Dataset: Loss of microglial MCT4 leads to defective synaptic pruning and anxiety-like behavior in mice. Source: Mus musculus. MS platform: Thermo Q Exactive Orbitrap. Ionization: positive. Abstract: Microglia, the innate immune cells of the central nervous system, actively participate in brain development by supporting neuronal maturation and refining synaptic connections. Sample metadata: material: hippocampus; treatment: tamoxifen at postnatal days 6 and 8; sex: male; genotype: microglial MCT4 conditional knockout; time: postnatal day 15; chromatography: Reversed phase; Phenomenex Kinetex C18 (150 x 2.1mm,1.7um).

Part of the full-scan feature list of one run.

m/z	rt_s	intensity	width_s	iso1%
123.040	36	2.4e7	2	4
151.035	36	2.3e7	2	3
128.019	36	8.8e6	2	2
90.526	36	8.7e6	2	-
95.044	36	7.8e6	2	-
100.024	36	5.8e6	2	2
83.038	36	4.7e6	2	-
110.009	36	3.8e6	2	4
141.051	36	3.5e6	2	3
124.041	36	2.9e6	2	5
72.081	36	2.9e6	2	3
152.036	36	2.3e6	2	10
164.067	36	2.2e6	2	13
83.039	36	2.1e6	2	-
89.107	36	1.7e6	2	-
71.029	36	1.5e6	2	-
74.531	36	1.1e6	1	-
129.020	36	1.0e6	2	-
111.519	36	1.0e6	3	-
118.035	36	1.0e6	2	-
101.025	36	8.4e5	2	-
100.011	36	7.9e5	3	-
91.543	36	7.8e5	2	-
94.045	36	5.4e7	2	1
70.013	36	1.4e6	2	-
74.032	36	7.9e5	2	-
102.034	36	1.2e7	2	-
159.969	36	3.9e6	2	-
126.103	36	1.0e6	2	-
147.113	37	2.1e7	2	6
130.086	37	1.2e7	2	6
114.061	37	3.3e6	2	-
84.081	37	3.2e6	2	4
112.555	37	2.3e6	2	-
121.069	37	2.3e6	2	-
227.114	37	9.3e5	2	-
198.088	37	8.1e5	2	-
156.077	37	8.8e6	2	6
207.051	37	1.5e6	2	-
191.077	37	1.0e6	1	-
169.095	37	1.0e6	1	-
123.594	37	8.2e5	2	-
175.119	38	5.0e6	3	6
189.160	38	4.8e6	2	9
90.977	38	4.3e6	2	-
226.952	38	1.8e6	2	-
158.964	38	9.4e5	2	-
320.869	38	8.2e5	1	-
378.900	38	7.9e5	2	-
122.925	38	4.6e7	1	1
274.873	38	1.9e7	1	4
258.899	38	1.3e7	1	3
290.847	38	1.0e7	1	4
190.912	38	7.8e6	1	-
206.886	38	7.8e6	1	-
242.926	38	6.8e6	2	4
342.861	38	4.3e6	1	-
426.822	38	4.3e6	1	-
410.848	38	4.1e6	1	-
106.951	38	4.0e6	1	-
358.835	38	3.5e6	1	-
494.809	38	3.4e6	1	-
510.784	38	3.0e6	1	-
326.887	38	2.8e6	1	-
478.836	38	2.6e6	1	-
442.796	38	2.5e6	1	-
394.874	38	2.2e6	2	-
174.938	38	2.0e6	2	-
562.797	38	1.9e6	1	-
578.771	38	1.7e6	1	-
208.884	38	1.6e6	1	-
526.757	38	1.6e6	1	-
646.759	38	1.5e6	1	-
462.862	38	1.3e6	2	-
662.733	38	1.3e6	1	-
428.820	38	1.2e6	1	-
630.785	38	1.2e6	1	-
594.745	38	1.2e6	1	-
192.910	38	1.2e6	1	-
546.823	38	1.1e6	1	-
512.782	38	1.1e6	1	-
730.720	38	1.1e6	1	-
714.746	38	1.0e6	1	-
496.808	38	1.0e6	1	-
360.833	38	1.0e6	1	-
310.913	38	9.7e5	2	-
344.859	38	9.4e5	1	-
444.794	38	9.1e5	1	-
746.694	38	8.1e5	1	-
412.846	38	7.7e5	1	-
84.911	38	1.4e6	2	-
79.990	38	9.1e5	2	-
207.014	38	3.9e6	1	-
219.027	38	1.8e6	1	-
201.964	38	1.1e6	1	-
217.938	38	9.0e5	1	-
185.032	39	2.2e7	1	4
169.059	39	1.2e7	1	-
201.934	39	7.6e6	1	-
185.960	39	7.1e6	1	-
